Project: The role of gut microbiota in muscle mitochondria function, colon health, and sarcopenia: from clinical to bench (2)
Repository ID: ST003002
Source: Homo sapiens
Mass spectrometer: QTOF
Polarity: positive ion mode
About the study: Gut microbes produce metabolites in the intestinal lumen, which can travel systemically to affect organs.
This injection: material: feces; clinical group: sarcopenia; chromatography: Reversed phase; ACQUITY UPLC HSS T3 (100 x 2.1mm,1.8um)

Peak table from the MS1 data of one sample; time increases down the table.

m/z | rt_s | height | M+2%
246.144 | 107 | 4.4e2 | -
91.015 | 107 | 3.8e2 | -
186.043 | 107 | 4.2e2 | -
72.081 | 108 | 1.7e3 | -
253.118 | 108 | 1.0e3 | -
69.070 | 108 | 7.2e2 | -
268.129 | 108 | 1.5e3 | -
91.055 | 108 | 7.2e2 | -
93.070 | 108 | 7.0e2 | -
204.033 | 108 | 6.3e2 | -
126.022 | 108 | 4.4e2 | -
228.134 | 108 | 3.5e2 | -
77.039 | 109 | 1.7e3 | -
264.054 | 109 | 1.5e3 | -
149.060 | 109 | 1.1e3 | -
263.175 | 109 | 6.3e2 | -
275.196 | 109 | 4.6e2 | -
175.008 | 109 | 4.0e2 | -
194.093 | 109 | 1.5e3 | -
79.055 | 109 | 9.4e2 | -
286.155 | 109 | 8.1e2 | -
313.140 | 109 | 6.0e2 | -
339.039 | 109 | 4.9e2 | -
323.123 | 109 | 4.6e2 | -
235.144 | 110 | 9.6e2 | -
200.092 | 110 | 7.2e2 | -
260.160 | 110 | 6.9e2 | -
221.091 | 110 | 5.3e2 | -
214.071 | 110 | 3.6e2 | -
176.082 | 110 | 3.4e2 | -
287.158 | 110 | 3.1e2 | -
284.122 | 110 | 2.9e2 | -
249.084 | 110 | 1.7e3 | -
295.129 | 110 | 6.0e2 | -
357.115 | 110 | 5.0e2 | -
284.196 | 110 | 4.7e2 | -
181.097 | 110 | 4.6e2 | -
215.138 | 110 | 3.7e2 | -
291.134 | 111 | 9.7e2 | -
225.123 | 111 | 9.3e2 | -
267.135 | 111 | 8.3e2 | -
254.103 | 111 | 5.4e2 | -
182.082 | 111 | 4.6e2 | -
285.146 | 111 | 3.4e2 | -
303.101 | 111 | 3.0e2 | -
339.143 | 111 | 9.6e2 | -
217.065 | 111 | 6.7e2 | -
268.124 | 111 | 6.6e2 | -
208.133 | 111 | 6.3e2 | -
321.141 | 111 | 5.3e2 | -
168.063 | 111 | 5.3e2 | -
307.131 | 111 | 4.7e2 | -
222.075 | 111 | 4.6e2 | -
110.035 | 111 | 4.5e2 | -
69.994 | 111 | 4.1e2 | -
111.984 | 111 | 3.9e2 | -
196.098 | 111 | 3.4e2 | -
155.081 | 111 | 3.4e2 | -
365.084 | 111 | 3.3e2 | -
125.024 | 112 | 1.4e3 | -
250.107 | 112 | 1.0e3 | -
188.128 | 112 | 1.0e3 | -
189.124 | 112 | 7.4e2 | -
170.129 | 112 | 6.1e2 | -
148.112 | 112 | 5.7e2 | -
208.108 | 112 | 4.9e2 | -
635.177 | 112 | 4.7e2 | -
340.148 | 112 | 4.0e2 | -
313.094 | 112 | 3.7e2 | -
265.025 | 112 | 3.6e2 | -
325.089 | 112 | 3.5e2 | -
115.951 | 112 | 3.2e2 | -
367.156 | 112 | 3.2e2 | -
381.166 | 112 | 2.9e2 | -
256.119 | 112 | 1.2e3 | -
309.180 | 112 | 1.1e3 | -
263.101 | 112 | 6.4e2 | -
299.162 | 112 | 5.6e2 | -
194.068 | 112 | 4.2e2 | -
366.157 | 112 | 4.2e2 | -
643.240 | 112 | 3.6e2 | -
259.176 | 112 | 3.5e2 | -
355.187 | 112 | 3.4e2 | -
205.137 | 112 | 3.3e2 | -
277.191 | 112 | 3.1e2 | -
352.149 | 112 | 3.1e2 | -
349.150 | 113 | 1.6e3 | -
151.087 | 113 | 1.3e3 | -
233.149 | 113 | 1.3e3 | -
231.084 | 113 | 1.0e3 | -
191.079 | 113 | 9.9e2 | -
316.223 | 113 | 9.6e2 | -
285.181 | 113 | 6.0e2 | -
310.180 | 113 | 4.5e2 | -
153.979 | 113 | 3.3e2 | -
336.156 | 113 | 3.3e2 | -
81.034 | 113 | 3.3e2 | -
133.076 | 113 | 1.1e3 | -
239.052 | 113 | 1.1e3 | -
287.108 | 113 | 8.2e2 | -
102.969 | 113 | 8.0e2 | -
289.175 | 113 | 7.4e2 | -
306.135 | 113 | 5.9e2 | -
154.050 | 113 | 5.6e2 | -
68.994 | 113 | 4.8e2 | -
289.123 | 113 | 4.8e2 | -
278.187 | 113 | 3.8e2 | -
139.075 | 113 | 3.7e2 | -
238.111 | 113 | 3.2e2 | -
203.140 | 114 | 1.5e3 | -
301.089 | 114 | 6.4e2 | -
276.133 | 114 | 6.3e2 | -
83.050 | 114 | 6.1e2 | -
457.130 | 114 | 4.1e2 | -
99.044 | 114 | 4.1e2 | -
271.081 | 114 | 3.8e2 | -
183.112 | 114 | 3.5e2 | -
210.120 | 114 | 1.4e3 | -
303.146 | 114 | 1.2e3 | -
115.087 | 114 | 6.8e2 | -
323.160 | 114 | 6.4e2 | -
387.125 | 114 | 6.1e2 | -
385.110 | 114 | 5.6e2 | -
409.196 | 114 | 5.6e2 | -
393.171 | 114 | 4.8e2 | -
231.170 | 114 | 4.8e2 | -
269.111 | 114 | 4.3e2 | -
261.143 | 114 | 4.1e2 | -
311.124 | 114 | 3.9e2 | -
212.092 | 114 | 3.8e2 | -
298.141 | 114 | 3.4e2 | -
100.944 | 114 | 3.2e2 | -
239.101 | 114 | 3.0e2 | -
240.134 | 115 | 1.4e3 | -
81.070 | 115 | 1.1e3 | -
299.196 | 115 | 5.8e2 | -
231.134 | 115 | 5.6e2 | -
222.086 | 115 | 5.5e2 | -
229.154 | 115 | 4.8e2 | -
127.076 | 115 | 4.0e2 | -
241.163 | 115 | 3.8e2 | -
144.102 | 115 | 3.0e2 | -
293.114 | 115 | 2.9e2 | -
265.118 | 115 | 1.1e3 | -
185.079 | 115 | 9.1e2 | -
266.108 | 115 | 7.6e2 | -
382.152 | 115 | 6.6e2 | -
254.110 | 115 | 6.5e2 | -
126.066 | 115 | 5.8e2 | -
351.156 | 115 | 5.1e2 | -
168.077 | 115 | 5.1e2 | -
210.160 | 115 | 5.1e2 | -
244.104 | 115 | 4.8e2 | -
341.130 | 115 | 3.5e2 | -
177.948 | 115 | 3.0e2 | -
238.118 | 116 | 1.0e3 | -
308.171 | 116 | 9.4e2 | -
277.126 | 116 | 7.6e2 | -
278.103 | 116 | 4.2e2 | -
271.165 | 116 | 4.0e2 | -
377.139 | 116 | 3.6e2 | -
319.135 | 116 | 3.5e2 | -
128.107 | 116 | 3.1e2 | -
445.130 | 116 | 3.0e2 | -
397.195 | 116 | 8.7e2 | -
205.097 | 116 | 6.5e2 | -
98.962 | 116 | 4.6e2 | -
253.069 | 116 | 3.9e2 | -
188.070 | 116 | 3.7e2 | -
327.159 | 116 | 3.4e2 | -
233.128 | 117 | 4.3e2 | -
390.652 | 117 | 4.3e2 | -
308.196 | 117 | 1.4e3 | -
322.140 | 117 | 1.1e3 | -
300.087 | 117 | 9.3e2 | -
266.140 | 117 | 9.2e2 | -
250.144 | 117 | 8.6e2 | -
252.123 | 117 | 6.4e2 | -
72.045 | 117 | 6.3e2 | -
285.053 | 117 | 6.2e2 | -
55.054 | 117 | 5.7e2 | -
220.096 | 117 | 5.6e2 | -
200.036 | 117 | 4.4e2 | -
415.120 | 117 | 4.2e2 | -
310.129 | 117 | 3.8e2 | -
169.084 | 117 | 3.2e2 | -
69.516 | 118 | 1.6e3 | -
119.050 | 118 | 1.1e3 | -
213.008 | 118 | 9.7e2 | -
138.023 | 118 | 8.7e2 | -
399.155 | 118 | 8.4e2 | -
312.076 | 118 | 8.4e2 | -
201.018 | 118 | 8.3e2 | -
372.097 | 118 | 8.0e2 | -
396.179 | 118 | 7.1e2 | -
313.085 | 118 | 7.0e2 | -
168.584 | 118 | 6.7e2 | -
214.121 | 118 | 5.7e2 | -
187.977 | 118 | 5.5e2 | -
383.179 | 118 | 4.1e2 | -
94.041 | 118 | 4.1e2 | -
90.029 | 118 | 4.0e2 | -
221.128 | 118 | 3.9e2 | -
282.192 | 118 | 1.2e3 | -
237.098 | 118 | 1.1e3 | -
182.066 | 118 | 9.5e2 | -
211.118 | 118 | 7.0e2 | -
235.106 | 118 | 6.7e2 | -
298.164 | 118 | 6.7e2 | -
112.991 | 118 | 5.6e2 | -
280.046 | 118 | 4.5e2 | -
126.092 | 118 | 3.6e2 | -
165.136 | 119 | 8.9e2 | -
335.125 | 119 | 4.0e2 | -
177.138 | 119 | 3.6e2 | -
327.164 | 119 | 3.6e2 | -
353.173 | 119 | 3.5e2 | -
134.097 | 119 | 2.9e2 | -
184.108 | 119 | 1.0e3 | -
317.181 | 119 | 9.1e2 | -
311.133 | 119 | 6.9e2 | -
118.123 | 119 | 6.0e2 | -
332.149 | 119 | 5.3e2 | -
379.149 | 119 | 3.6e2 | -
296.113 | 119 | 3.4e2 | -
281.186 | 119 | 2.9e2 | -
240.087 | 120 | 6.2e2 | -
289.121 | 120 | 4.6e2 | -
260.092 | 120 | 4.3e2 | -
780.296 | 120 | 3.7e2 | -
236.101 | 120 | 3.7e2 | -
219.113 | 120 | 3.5e2 | -
218.139 | 120 | 3.5e2 | -
84.045 | 120 | 3.2e2 | -
379.187 | 120 | 3.0e2 | -
448.204 | 120 | 8.9e2 | -
197.128 | 120 | 8.7e2 | -
190.050 | 120 | 6.4e2 | -
184.060 | 120 | 3.4e2 | -
256.118 | 120 | 3.4e2 | -
178.123 | 121 | 1.7e3 | -
225.074 | 121 | 6.9e2 | -
238.069 | 121 | 5.9e2 | -
257.103 | 121 | 3.1e2 | -
170.996 | 121 | 1.7e3 | -
211.108 | 121 | 1.4e3 | -
268.119 | 121 | 8.0e2 | -
101.060 | 121 | 5.1e2 | -
341.123 | 121 | 4.6e2 | -
284.196 | 121 | 4.5e2 | -
285.146 | 121 | 4.1e2 | -
251.102 | 121 | 3.4e2 | -
142.086 | 122 | 1.5e3 | -
267.170 | 122 | 1.1e3 | -
269.100 | 122 | 7.9e2 | -
341.169 | 122 | 7.3e2 | -
86.061 | 122 | 6.1e2 | -
156.113 | 122 | 5.3e2 | -
282.188 | 122 | 4.3e2 | -
295.128 | 122 | 3.0e2 | -
223.106 | 122 | 1.5e3 | -
201.124 | 122 | 9.0e2 | -
393.202 | 122 | 8.2e2 | -
280.119 | 122 | 7.8e2 | -
331.142 | 122 | 6.9e2 | -
245.982 | 122 | 6.5e2 | -
186.124 | 122 | 6.1e2 | -
128.070 | 122 | 5.5e2 | -
261.144 | 122 | 5.4e2 | -
207.113 | 122 | 5.2e2 | -
236.129 | 122 | 4.2e2 | -
241.156 | 122 | 4.0e2 | -
283.079 | 122 | 3.5e2 | -
333.145 | 122 | 2.9e2 | -
401.189 | 123 | 1.1e3 | -
439.120 | 123 | 3.6e2 | -
216.087 | 123 | 3.2e2 | -
241.068 | 123 | 3.1e2 | -
312.146 | 123 | 3.1e2 | -
247.109 | 123 | 3.0e2 | -
196.097 | 123 | 1.2e3 | -
316.223 | 123 | 9.4e2 | -
364.189 | 123 | 5.8e2 | -
262.068 | 123 | 5.6e2 | -
128.107 | 123 | 5.5e2 | -
468.170 | 123 | 5.5e2 | -
129.537 | 123 | 4.9e2 | -
333.050 | 123 | 4.8e2 | -
226.116 | 123 | 4.4e2 | -
352.148 | 123 | 4.3e2 | -
365.172 | 123 | 3.1e2 | -
236.092 | 123 | 3.1e2 | -
202.107 | 124 | 1.7e3 | -
84.081 | 124 | 1.5e3 | -
146.117 | 124 | 1.4e3 | -
90.056 | 124 | 1.4e3 | -
222.076 | 124 | 9.8e2 | -
461.209 | 124 | 8.4e2 | -
184.096 | 124 | 8.0e2 | -
249.123 | 124 | 7.6e2 | -
186.149 | 124 | 7.3e2 | -
246.091 | 124 | 5.9e2 | -
349.148 | 124 | 5.0e2 | -
409.110 | 124 | 4.5e2 | -
104.108 | 124 | 4.5e2 | -
330.164 | 124 | 4.1e2 | -
266.144 | 124 | 4.0e2 | -
253.154 | 124 | 3.8e2 | -
349.175 | 124 | 3.7e2 | -
318.118 | 124 | 3.6e2 | -
547.161 | 124 | 3.5e2 | -
313.089 | 124 | 3.0e2 | -
299.170 | 124 | 1.5e3 | -
215.139 | 124 | 9.7e2 | -
95.050 | 124 | 5.2e2 | -
338.206 | 124 | 5.1e2 | -
102.091 | 124 | 5.1e2 | -
393.171 | 124 | 3.8e2 | -
137.060 | 124 | 3.5e2 | -
619.182 | 124 | 3.5e2 | -
317.151 | 124 | 3.4e2 | -
233.129 | 124 | 3.3e2 | -
142.954 | 124 | 2.9e2 | -
473.123 | 125 | 8.4e2 | -
293.185 | 125 | 6.5e2 | -
354.153 | 125 | 6.3e2 | -
68.994 | 125 | 6.0e2 | -
325.140 | 125 | 5.2e2 | -
421.207 | 125 | 4.9e2 | -
144.102 | 125 | 4.8e2 | -
382.152 | 125 | 4.4e2 | -
291.139 | 125 | 3.9e2 | -
267.085 | 125 | 3.6e2 | -
366.164 | 125 | 4.4e2 | -
192.102 | 125 | 4.3e2 | -
199.107 | 125 | 4.1e2 | -
81.070 | 125 | 3.3e2 | -
234.124 | 125 | 3.2e2 | -
204.068 | 126 | 7.9e2 | -
319.130 | 126 | 5.8e2 | -
281.186 | 126 | 4.9e2 | -
366.168 | 126 | 3.5e2 | -
295.165 | 126 | 1.7e3 | -
250.144 | 127 | 8.0e2 | -
161.060 | 127 | 7.1e2 | -
205.088 | 127 | 3.2e2 | -
122.965 | 127 | 5.9e2 | -
87.068 | 127 | 4.4e2 | -
291.135 | 127 | 3.0e2 | -
100.112 | 128 | 4.9e2 | -
238.144 | 128 | 4.7e2 | -
81.034 | 128 | 3.8e2 | -
317.116 | 129 | 1.6e3 | -
208.133 | 129 | 6.0e2 | -
293.063 | 129 | 5.5e2 | -
197.127 | 129 | 4.4e2 | -
111.984 | 129 | 4.1e2 | -
325.176 | 129 | 3.5e2 | -
299.123 | 129 | 3.4e2 | -
158.937 | 129 | 3.3e2 | -
127.039 | 129 | 1.7e3 | -
306.119 | 129 | 1.4e3 | -
327.047 | 129 | 9.1e2 | -
85.029 | 129 | 8.4e2 | -
363.191 | 129 | 6.5e2 | -
145.050 | 129 | 4.5e2 | -
217.038 | 129 | 3.2e2 | -
181.072 | 130 | 8.8e2 | -
271.081 | 130 | 7.6e2 | -
109.028 | 130 | 7.2e2 | -
314.138 | 130 | 6.3e2 | -
273.127 | 130 | 5.3e2 | -
334.185 | 130 | 5.0e2 | -
213.073 | 130 | 4.4e2 | -
298.175 | 130 | 3.3e2 | -
294.141 | 130 | 3.1e2 | -
325.140 | 130 | 3.0e2 | -
238.071 | 130 | 1.4e3 | -
256.129 | 130 | 7.6e2 | -
213.098 | 130 | 5.8e2 | -
164.093 | 130 | 4.9e2 | -
127.076 | 130 | 4.7e2 | -
459.145 | 130 | 4.7e2 | -
245.187 | 130 | 4.3e2 | -
337.139 | 130 | 4.3e2 | -
218.102 | 130 | 4.0e2 | -
323.196 | 130 | 3.8e2 | -
619.182 | 130 | 3.7e2 | -
307.127 | 130 | 3.6e2 | -
385.207 | 130 | 3.6e2 | -
349.142 | 130 | 2.9e2 | -
473.108 | 131 | 1.3e3 | -
319.137 | 131 | 1.1e3 | -
342.202 | 131 | 7.9e2 | -
260.053 | 131 | 7.0e2 | -
217.064 | 131 | 5.2e2 | -
142.049 | 131 | 4.4e2 | -
315.166 | 131 | 4.3e2 | -
116.071 | 131 | 4.2e2 | -
95.049 | 131 | 4.1e2 | -
